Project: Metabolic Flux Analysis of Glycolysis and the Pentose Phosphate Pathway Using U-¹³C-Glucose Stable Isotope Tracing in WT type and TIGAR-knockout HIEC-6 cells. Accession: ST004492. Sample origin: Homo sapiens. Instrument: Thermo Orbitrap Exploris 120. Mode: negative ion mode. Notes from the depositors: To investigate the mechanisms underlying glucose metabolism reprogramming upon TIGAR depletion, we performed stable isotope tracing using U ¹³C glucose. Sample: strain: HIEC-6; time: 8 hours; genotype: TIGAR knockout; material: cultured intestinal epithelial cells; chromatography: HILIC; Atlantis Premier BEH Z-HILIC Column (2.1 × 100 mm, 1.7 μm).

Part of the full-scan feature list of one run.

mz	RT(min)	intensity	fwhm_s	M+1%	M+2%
114.949	0.20	2.4e5	4	-	-
85.004	0.20	2.1e5	6	-	-
141.017	0.21	8.5e5	2	-	-
136.892	0.22	8.9e5	2	-	-
159.939	0.22	4.6e5	2	-	-
144.866	0.22	3.1e5	1	-	-
141.017	0.23	8.9e5	3	-	-
168.989	0.23	4.7e5	2	-	-
119.947	0.23	3.5e5	3	-	-
146.966	0.25	4.7e5	2	-	-
144.866	0.25	3.3e5	3	-	-
190.859	0.25	2.9e5	4	-	-
159.939	0.26	4.6e5	1	-	-
118.927	0.26	2.5e5	4	-	-
168.989	0.27	5.0e5	4	-	-
167.835	0.27	1.8e5	2	-	-
136.892	0.27	9.6e5	3	-	-
92.928	0.27	2.4e5	9	-	-
114.949	0.27	2.3e5	1	-	-
146.966	0.28	5.1e5	4	-	-
159.939	0.28	5.1e5	1	-	-
159.939	0.30	4.4e5	1	-	-
167.835	0.30	1.9e5	1	-	-
159.939	0.33	7.2e5	4	-	-
142.925	0.33	4.2e5	4	-	-
407.296	0.33	6.7e5	2	29	-
655.421	0.33	3.6e5	2	40	-
433.141	0.34	1.6e6	2	22	-
443.247	0.34	9.8e5	2	21	-
409.311	0.34	9.1e5	1	24	-
144.866	0.34	4.8e5	4	-	-
661.439	0.34	4.7e5	2	45	-
407.248	0.34	4.0e5	1	-	-
191.984	0.34	3.3e5	15	-	-
585.329	0.34	2.4e5	1	34	-
149.010	0.34	2.0e5	1	-	-
351.233	0.34	1.9e5	1	-	-
343.170	0.34	1.8e6	2	28	-
117.929	0.34	1.7e6	8	-	-
163.840	0.34	1.6e6	2	-	-
573.208	0.34	1.3e6	1	35	-
242.176	0.34	7.9e5	2	15	-
114.934	0.34	7.3e5	8	-	-
555.286	0.34	5.3e5	2	44	-
157.123	0.34	4.3e5	2	-	-
190.859	0.34	4.1e5	4	-	-
137.892	0.34	3.9e5	2	-	-
862.445	0.34	3.6e5	1	40	-
146.863	0.34	3.5e5	3	-	-
192.856	0.34	3.1e5	2	-	-
161.914	0.34	3.0e5	10	-	-
534.263	0.34	2.6e5	1	-	-
293.175	0.34	2.5e5	2	-	-
602.154	0.34	2.5e5	1	45	85
395.263	0.34	2.3e5	2	-	-
585.208	0.34	2.2e5	1	-	-
529.120	0.34	2.2e5	1	-	-
449.135	0.34	2.1e5	2	-	-
543.296	0.34	1.9e5	2	-	-
848.535	0.34	1.3e6	2	55	19
135.895	0.34	1.1e6	2	-	-
434.266	0.34	8.6e5	2	24	-
483.223	0.34	7.3e5	2	37	-
860.535	0.34	5.7e5	2	55	-
132.900	0.34	5.0e5	2	-	-
167.834	0.34	4.8e5	2	-	-
91.022	0.34	4.4e5	2	-	-
965.427	0.34	4.2e5	1	55	-
454.195	0.34	3.5e5	2	-	-
433.215	0.34	2.4e5	2	-	-
96.168	0.34	2.4e5	2	-	-
482.226	0.34	2.0e5	2	-	-
381.247	0.34	2.0e5	2	-	-
947.506	0.34	1.7e5	2	74	-
841.503	0.35	1.3e6	3	53	-
455.191	0.35	1.3e6	1	25	-
301.166	0.35	1.2e6	2	14	-
839.487	0.35	1.1e6	3	57	-
404.150	0.35	1.0e6	2	26	-
277.166	0.35	9.0e5	2	13	-
205.160	0.35	8.4e5	2	19	-
843.518	0.35	7.9e5	3	55	-
365.342	0.35	7.5e5	2	-	-
410.222	0.35	7.4e5	2	26	38
817.503	0.35	6.2e5	3	66	-
233.155	0.35	5.0e5	2	-	-
413.197	0.35	5.0e5	2	-	-
114.949	0.35	4.4e5	28	-	-
118.927	0.35	4.4e5	5	-	-
793.503	0.35	4.4e5	3	50	-
341.179	0.35	4.3e5	2	-	-
513.122	0.35	3.9e5	1	-	-
186.114	0.35	3.4e5	3	-	-
421.226	0.35	3.1e5	2	-	-
359.165	0.35	3.0e5	4	-	-
427.201	0.35	2.7e5	1	-	-
465.304	0.35	2.5e5	1	-	-
507.288	0.35	2.4e5	2	-	-
219.175	0.35	2.2e5	2	-	-
919.444	0.35	2.2e5	2	-	-
390.240	0.35	1.7e5	2	-	-
311.296	0.35	1.1e6	2	22	-
337.311	0.35	8.7e5	2	28	-
250.145	0.35	5.6e5	2	-	-
791.487	0.35	4.9e5	2	-	-
99.926	0.35	4.1e5	6	-	-
460.224	0.35	3.7e5	3	-	-
465.289	0.35	3.6e5	2	-	-
353.216	0.35	3.0e5	2	-	-
475.262	0.35	3.0e5	3	-	-
449.174	0.35	2.7e5	1	-	-
367.231	0.35	2.4e5	2	-	-
363.327	0.35	2.3e5	1	-	-
795.517	0.35	2.3e5	2	-	-
367.358	0.35	2.3e5	2	-	-
789.471	0.35	2.2e5	2	-	-
375.242	0.35	2.0e5	3	-	-
822.535	0.35	1.8e5	3	-	-
239.060	0.36	1.2e6	5	-	-
697.468	0.36	6.9e5	2	61	-
297.280	0.36	4.2e5	2	-	-
337.205	0.36	3.5e5	2	-	-
656.501	0.36	2.5e5	2	-	-
815.486	0.36	2.4e5	2	-	-
589.518	0.36	2.0e5	1	-	-
293.180	0.36	1.6e6	2	14	-
658.516	0.36	1.3e6	2	43	-
309.280	0.36	1.2e6	2	25	-
890.591	0.36	9.6e5	4	56	-
307.264	0.36	8.5e5	2	30	-
211.134	0.36	7.2e5	2	16	-
459.228	0.36	3.5e5	2	-	-
848.581	0.36	3.0e5	2	-	-
381.232	0.36	2.6e5	3	-	-
641.573	0.36	2.6e5	1	-	-
461.293	0.36	2.2e5	2	-	-
822.566	0.36	2.0e5	4	-	-
154.064	0.36	1.8e5	2	-	-
489.325	0.36	1.8e5	2	-	-
657.505	0.36	1.8e5	1	-	-
333.280	0.36	1.8e5	2	-	-
212.075	0.36	1.7e5	1	-	-
305.249	0.37	1.7e6	3	30	-
630.485	0.37	1.2e6	2	48	-
309.174	0.37	8.8e5	3	-	-
341.270	0.37	8.4e5	3	26	-
224.028	0.37	8.0e5	6	-	-
669.437	0.37	6.6e5	3	52	-
613.541	0.37	6.0e5	2	38	-
363.252	0.37	5.7e5	2	-	-
331.264	0.37	4.9e5	2	-	-
852.613	0.37	4.5e5	2	72	-
561.486	0.37	4.4e5	3	-	-
821.529	0.37	4.3e5	3	-	-
381.241	0.37	3.9e5	2	-	-
538.411	0.37	3.7e5	3	-	-
297.047	0.37	3.6e5	4	-	-
355.264	0.37	3.6e5	2	-	-
585.510	0.37	3.4e5	2	-	-
197.097	0.37	3.0e5	1	-	-
167.144	0.37	2.8e5	3	-	-
70.816	0.37	2.8e5	3	-	-
383.189	0.37	2.6e5	3	-	-
695.452	0.37	2.4e5	1	-	-
366.346	0.37	2.1e5	2	-	-
240.059	0.37	2.0e5	6	-	-
487.197	0.37	1.9e5	2	-	-
289.087	0.37	1.2e6	2	-	-
892.607	0.37	7.4e5	4	76	-
395.244	0.37	6.7e5	3	37	-
295.264	0.37	6.6e5	2	25	-
302.221	0.37	3.9e5	3	-	-
489.213	0.37	2.6e5	2	-	-
876.612	0.37	2.4e5	2	-	-
241.049	0.37	2.4e5	1	-	-
241.057	0.37	2.2e5	2	-	-
797.552	0.37	2.1e5	4	-	-
771.517	0.37	1.8e5	2	-	-
235.170	0.37	1.7e5	2	-	-
845.611	0.38	1.3e6	4	-	-
338.239	0.38	6.4e5	4	-	-
815.564	0.38	5.5e5	4	-	-
850.597	0.38	4.6e5	4	55	-
353.200	0.38	4.5e5	3	-	-
824.581	0.38	4.1e5	4	-	-
353.210	0.38	4.0e5	3	-	-
836.544	0.38	3.5e5	2	81	-
373.045	0.38	3.4e5	4	-	-
852.575	0.38	2.6e5	4	-	-
826.596	0.38	2.5e5	1	80	-
895.624	0.38	2.5e5	4	-	-
393.228	0.38	1.9e5	1	-	-
864.576	0.38	1.6e6	4	69	-
450.359	0.38	1.3e6	2	26	-
200.012	0.38	7.9e5	1	-	-
843.595	0.38	6.4e5	4	-	-
830.591	0.38	6.3e5	3	61	-
277.217	0.38	5.9e5	3	-	-
299.202	0.38	5.9e5	3	-	-
432.192	0.38	5.1e5	4	-	-
812.545	0.38	4.6e5	3	79	-
166.051	0.38	4.2e5	2	-	-
355.158	0.38	3.0e5	2	-	-
120.032	0.38	2.8e5	5	-	-
799.561	0.38	2.6e5	2	-	-
397.226	0.38	2.5e5	3	-	-
749.552	0.38	1.9e5	4	-	-
249.150	0.39	1.4e6	2	11	-
838.560	0.39	1.2e6	4	49	-
184.984	0.39	8.0e5	2	-	-
422.328	0.39	7.4e5	2	-	-
768.518	0.39	7.4e5	4	60	-
158.061	0.39	5.4e5	1	-	-
802.560	0.39	5.1e5	4	-	-
533.455	0.39	4.8e5	3	-	-
431.195	0.39	4.8e5	4	-	-
796.550	0.39	4.7e5	4	-	-
862.560	0.39	3.7e5	3	53	-
646.578	0.39	3.3e5	2	-	-
618.546	0.39	2.3e5	2	-	-
381.134	0.39	1.8e5	2	-	-
312.255	0.39	1.7e5	4	-	-
746.513	0.39	1.7e6	4	52	-
788.545	0.39	1.4e6	4	50	59
201.071	0.39	1.1e6	5	-	-
762.529	0.39	9.8e5	4	42	-
722.513	0.39	9.3e5	4	48	-
794.533	0.39	8.9e5	3	39	-
793.571	0.39	6.1e5	4	-	-
720.518	0.39	4.9e5	3	31	-
774.545	0.39	4.8e5	4	63	65
765.547	0.39	3.2e5	4	-	-
433.332	0.39	3.2e5	4	-	-
411.239	0.39	3.1e5	3	-	-
849.578	0.39	2.4e5	3	-	-
187.098	0.39	1.8e5	4	-	-
748.529	0.39	1.3e6	4	56	13
842.592	0.39	1.2e6	4	-	-
788.523	0.39	1.2e6	4	58	-
722.534	0.39	9.3e5	4	-	-
165.041	0.39	9.2e5	1	-	-
152.035	0.39	6.8e5	2	-	-
149.061	0.39	6.4e5	4	-	-
766.539	0.39	6.3e5	4	49	-
277.145	0.39	5.7e5	2	-	-
720.497	0.39	5.2e5	3	56	-
846.615	0.39	4.4e5	4	-	-
847.618	0.39	4.1e5	4	-	-
149.010	0.39	3.9e5	1	-	-
580.268	0.39	3.8e5	3	48	-
582.284	0.39	3.7e5	3	-	-
434.237	0.39	2.8e5	4	-	-
193.087	0.39	2.4e5	3	-	-
801.576	0.39	2.4e5	3	-	-
846.438	0.39	2.1e5	2	-	-
87.841	0.39	2.1e5	4	-	-
291.233	0.39	1.7e5	2	-	-
461.294	0.39	1.7e5	3	-	-
356.263	0.40	1.7e6	4	25	-
690.450	0.40	1.5e6	4	41	-
814.561	0.40	9.3e5	4	-	-
251.202	0.40	8.3e5	3	21	-
762.507	0.40	7.9e5	3	39	-
357.150	0.40	7.3e5	4	28	-
239.202	0.40	6.5e5	3	-	-
804.576	0.40	6.1e5	4	-	-
664.435	0.40	5.8e5	3	-	-
697.391	0.40	4.1e5	2	-	-
298.130	0.40	3.7e5	15	-	-
321.220	0.40	3.1e5	3	-	-
238.072	0.40	3.0e5	2	-	-
100.934	0.40	2.9e5	7	-	-
894.620	0.40	2.8e5	4	-	-
534.284	0.40	2.3e5	2	-	-
606.744	0.40	2.0e5	5	-	-
299.259	0.40	1.3e6	3	-	-
299.026	0.40	6.2e5	2	-	-
283.111	0.40	5.0e5	2	-	-
203.082	0.40	4.7e5	4	-	-
742.539	0.40	4.6e5	4	41	-
748.550	0.40	3.7e5	4	-	-
734.461	0.40	3.7e5	4	46	-
803.563	0.40	2.4e5	3	-	-
390.268	0.40	2.1e5	4	-	-
570.284	0.40	1.9e5	2	-	-
323.169	0.40	1.9e5	2	-	-
766.375	0.40	1.9e5	3	-	-
854.590	0.40	1.7e5	2	-	-
481.163	0.40	1.7e5	3	-	-
764.523	0.41	1.1e6	4	56	-
556.268	0.41	8.6e5	3	30	-
764.545	0.41	6.6e5	4	-	-
237.186	0.41	5.1e5	3	-	-
249.186	0.41	3.9e5	2	-	-
445.187	0.41	3.2e5	3	-	-
714.508	0.41	2.4e5	4	-	-
736.476	0.41	1.9e5	3	-	-
716.523	0.41	1.8e5	4	66	-
195.139	0.41	1.2e6	1	14	-
225.186	0.41	1.2e6	3	21	-
805.579	0.41	4.0e5	4	-	-
73.029	0.41	3.7e5	31	-	-
794.572	0.41	3.4e5	4	-	-
150.002	0.41	3.3e5	1	-	-
692.466	0.41	2.9e5	4	-	-
388.253	0.41	2.6e5	3	-	-
273.186	0.41	2.4e5	2	-	-
340.232	0.41	2.3e5	2	-	-
113.061	0.41	1.8e5	3	-	-
343.228	0.41	1.7e5	2	-	-
135.045	0.42	1.7e6	2	-	-
667.454	0.42	8.8e5	4	27	-
239.129	0.42	7.9e5	2	-	-
295.228	0.42	2.9e5	4	-	-
349.144	0.42	2.8e5	3	-	-
85.004	0.42	2.8e5	41	-	-
786.529	0.42	2.6e5	4	-	-
283.228	0.42	2.3e5	2	-	-
665.438	0.42	2.2e5	3	-	-
281.173	0.42	2.1e5	2	-	-
738.508	0.42	2.0e5	3	-	-
169.087	0.42	1.8e5	2	-	-
248.973	0.42	5.2e5	2	-	-
151.040	0.42	4.6e5	1	-	-
144.045	0.42	4.0e5	1	-	-
723.537	0.42	4.0e5	4	-	-
311.223	0.42	3.1e5	4	-	-
197.020	0.42	3.1e5	1	-	-
300.263	0.42	2.6e5	4	-	-
285.244	0.42	2.5e5	3	-	-
210.158	0.42	2.2e5	9	-	-
273.171	0.42	2.0e5	2	-	-
706.430	0.42	2.0e5	2	-	-
136.017	0.42	1.8e5	1	-	-
792.558	0.42	1.7e5	2	-	-
121.029	0.43	8.9e5	1	-	-
168.989	0.43	7.4e5	19	-	-
235.170	0.43	5.4e5	2	-	-
708.446	0.43	4.9e5	4	41	-
223.170	0.43	4.4e5	3	-	-
207.139	0.43	3.0e5	4	-	-
277.181	0.43	2.1e5	2	-	-
185.155	0.43	1.6e6	1	20	-
211.170	0.43	9.7e5	3	14	-
224.057	0.43	3.9e5	1	-	-
255.197	0.43	2.5e5	4	-	-
314.216	0.43	2.8e5	3	-	-
271.228	0.44	1.5e6	4	21	-
197.155	0.44	7.2e5	2	-	-
225.072	0.44	4.2e5	1	-	-
151.076	0.44	1.7e5	1	-	-
656.358	0.44	2.2e5	4	44	-
761.582	0.45	1.2e6	5	43	-
759.566	0.45	7.7e5	5	38	-
369.056	0.45	3.7e5	2	-	-
654.341	0.45	3.1e5	4	34	-
241.181	0.45	2.2e5	3	-	-
680.414	0.45	2.2e5	4	29	-
630.341	0.46	8.4e5	5	41	-
230.997	0.46	7.1e5	1	-	-
277.145	0.46	5.5e5	3	18	-
84.991	0.46	3.3e5	2	-	-
353.049	0.47	1.2e6	2	19	5
241.073	0.47	8.4e5	2	15	-
273.127	0.47	8.0e5	5	27	-
733.550	0.47	5.2e5	5	51	-
608.357	0.47	3.9e5	4	42	-
201.023	0.47	2.5e5	2	-	-
556.305	0.47	4.7e5	6	23	-
313.239	0.47	2.9e5	5	-	-
236.096	0.47	2.2e5	1	-	-
253.123	0.47	1.7e5	2	-	-
309.170	0.48	3.4e5	4	18	-
295.134	0.48	3.2e5	2	-	-
162.982	0.48	6.7e5	1	-	-
183.139	0.48	5.5e5	3	-	-
227.165	0.48	2.0e5	5	-	-
163.840	0.48	1.8e5	6	-	-
165.837	0.48	1.8e5	6	-	-
236.105	0.48	1.1e6	2	14	-
221.155	0.48	6.5e5	3	14	-
225.008	0.49	6.1e5	2	-	-
582.342	0.49	2.8e5	6	-	-
530.290	0.49	2.4e5	5	44	-
652.199	0.49	4.6e5	5	42	-
629.201	0.49	2.6e5	5	-	-
239.126	0.49	2.5e5	2	-	-
99.009	0.50	2.8e5	3	-	-
472.219	0.50	2.2e5	4	-	-
98.949	0.50	2.1e5	2	-	-
315.254	0.50	2.1e5	5	-	-
160.936	0.50	1.4e6	1	-	-
506.289	0.50	9.5e5	5	28	-
414.213	0.50	8.8e5	3	30	-
836.545	0.50	2.7e5	6	-	-
610.276	0.50	2.3e5	5	36	-
654.215	0.50	2.0e5	5	-	-
628.198	0.51	7.0e5	5	-	-
834.529	0.51	6.2e5	6	-	-
482.295	0.51	2.2e5	4	-	-
